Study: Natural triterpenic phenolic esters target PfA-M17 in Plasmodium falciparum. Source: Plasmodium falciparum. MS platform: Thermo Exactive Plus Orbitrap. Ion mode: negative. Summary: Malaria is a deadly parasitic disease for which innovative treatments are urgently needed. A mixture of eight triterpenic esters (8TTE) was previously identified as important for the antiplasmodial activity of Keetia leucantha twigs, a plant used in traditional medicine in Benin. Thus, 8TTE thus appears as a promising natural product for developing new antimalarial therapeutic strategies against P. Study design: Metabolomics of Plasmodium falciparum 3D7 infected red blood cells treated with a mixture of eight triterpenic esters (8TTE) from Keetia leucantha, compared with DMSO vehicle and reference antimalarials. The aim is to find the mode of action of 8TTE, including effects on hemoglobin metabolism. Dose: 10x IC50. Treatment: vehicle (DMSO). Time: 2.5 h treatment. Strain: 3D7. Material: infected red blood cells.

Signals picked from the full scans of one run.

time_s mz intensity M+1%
1159 345.274 1.1e6 -
1159 302.232 6.0e5 -
1159 493.362 6.0e5 -
1159 290.175 4.6e5 -
1160 389.256 9.0e5 -
1160 291.170 5.5e5 -
1160 579.508 4.4e5 -
1160 646.440 4.1e5 -
1160 597.409 2.4e6 31
1160 363.227 2.4e6 19
1160 357.190 9.1e5 -
1160 523.409 8.1e5 -
1160 302.188 7.9e5 -
1160 483.378 7.7e5 -
1160 498.389 6.5e5 -
1160 386.217 4.9e5 -
1160 594.518 3.8e5 -
1161 327.227 1.9e6 -
1161 425.264 1.3e6 24
1161 388.269 8.7e5 -
1161 607.430 5.7e5 -
1161 351.204 5.1e5 -
1161 318.207 4.9e5 -
1161 357.311 1.3e6 21
1161 322.201 9.2e5 -
1161 538.420 8.4e5 -
1161 508.373 4.8e5 -
1161 336.253 3.7e5 -
1162 288.217 2.9e6 17
1162 317.199 2.3e6 -
1162 369.274 2.0e6 24
1162 319.196 8.7e5 -
1162 296.204 8.6e5 -
1162 350.279 8.3e5 -
1162 382.222 7.5e5 -
1162 417.331 6.9e5 -
1162 336.193 6.4e5 -
1162 373.221 6.2e5 -
1162 509.393 5.6e5 -
1162 400.288 4.8e5 -
1162 411.248 4.8e5 -
1162 307.201 4.2e5 -
1162 495.378 3.8e5 -
1163 525.388 1.5e6 31
1163 325.212 8.4e5 -
1163 391.271 7.4e5 -
1163 326.293 6.5e5 -
1163 543.399 6.4e5 -
1163 301.204 5.0e5 -
1163 356.198 4.0e5 -
1163 609.518 3.1e6 42
1163 325.248 2.3e6 16
1163 524.404 1.7e6 33
1163 583.503 7.6e5 -
1163 268.154 6.8e5 -
1163 367.222 6.0e5 -
1163 349.211 4.8e5 -
1163 432.329 4.7e5 -
1164 415.316 3.0e6 24
1164 608.534 2.6e6 33
1164 352.248 1.9e6 26
1164 304.192 1.3e6 -
1164 627.529 1.2e6 39
1164 647.534 1.0e6 37
1164 592.539 7.6e5 -
1164 576.399 7.1e5 -
1164 555.471 7.1e5 -
1164 649.488 6.9e5 -
1164 395.326 6.0e5 -
1164 624.456 5.8e5 -
1164 651.528 4.7e5 -
1164 683.492 4.4e5 -
1164 317.243 4.4e5 -
1164 573.482 3.9e5 -
1164 640.560 3.9e5 -
1164 550.420 8.7e5 -
1164 624.528 6.8e5 -
1164 682.461 5.3e5 -
1164 626.545 5.2e5 -
1164 257.186 3.8e5 -
1165 387.325 4.2e6 19
1165 313.212 3.7e6 20
1165 668.482 1.3e6 36
1165 362.282 1.0e6 -
1165 723.561 9.8e5 42
1165 569.487 9.2e5 -
1165 721.545 7.0e5 -
1165 688.487 6.2e5 -
1165 692.482 5.9e5 -
1165 720.513 5.8e5 -
1165 663.466 5.6e5 -
1165 664.451 5.5e5 -
1165 656.482 5.1e5 -
1165 557.487 4.6e5 -
1165 349.188 4.2e5 -
1165 664.597 4.2e5 -
1165 662.472 4.0e5 -
1165 709.508 3.9e5 -
1165 623.497 3.9e5 -
1165 707.492 3.8e5 -
